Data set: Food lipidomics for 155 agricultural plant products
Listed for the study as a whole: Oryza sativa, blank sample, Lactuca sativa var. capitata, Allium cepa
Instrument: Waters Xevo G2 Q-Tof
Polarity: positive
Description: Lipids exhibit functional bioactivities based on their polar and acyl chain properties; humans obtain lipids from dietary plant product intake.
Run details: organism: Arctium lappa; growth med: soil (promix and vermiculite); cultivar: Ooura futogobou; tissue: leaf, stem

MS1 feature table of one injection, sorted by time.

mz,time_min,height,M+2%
1321.4070,1.96,3.7e3,-
995.3124,1.96,2.9e3,-
1323.4181,1.96,1.5e3,-
375.2544,1.98,5.4e3,-
261.2218,1.98,4.2e3,-
354.2685,1.98,2.6e3,-
393.2762,1.98,2.0e3,-
353.2680,1.99,1.2e4,-
370.2942,1.99,2.1e3,-
602.4294,2.02,1.6e3,-
618.4260,2.03,1.1e4,-
619.4316,2.04,1.3e4,11
674.4374,2.06,1.5e3,-
686.4469,2.06,2.2e3,-
889.5400,2.07,1.6e3,-
203.1798,2.07,2.5e3,-
889.5273,2.08,1.4e3,-
336.3242,2.08,2.5e3,-
602.4209,2.08,1.6e3,-
336.3266,2.09,2.4e3,-
259.2071,2.10,1.4e3,-
352.3196,2.15,2.7e3,-
840.5415,2.15,2.2e3,-
383.3145,2.15,5.5e3,-
838.5297,2.15,1.8e3,-
566.3798,2.16,1.5e5,7
315.2524,2.28,5.0e4,-
263.2374,2.28,1.5e4,-
355.2843,2.28,1.4e4,-
377.2652,2.28,7.6e3,-
337.2722,2.28,6.7e3,-
372.3104,2.28,5.5e3,-
245.2267,2.28,4.2e3,-
301.2390,2.28,3.7e3,-
338.2753,2.28,1.8e3,-
662.4328,2.28,1.5e3,-
1154.6563,2.32,2.4e3,-
1155.9905,2.32,2.0e3,-
726.4777,2.33,2.5e4,10
731.4334,2.33,9.2e3,-
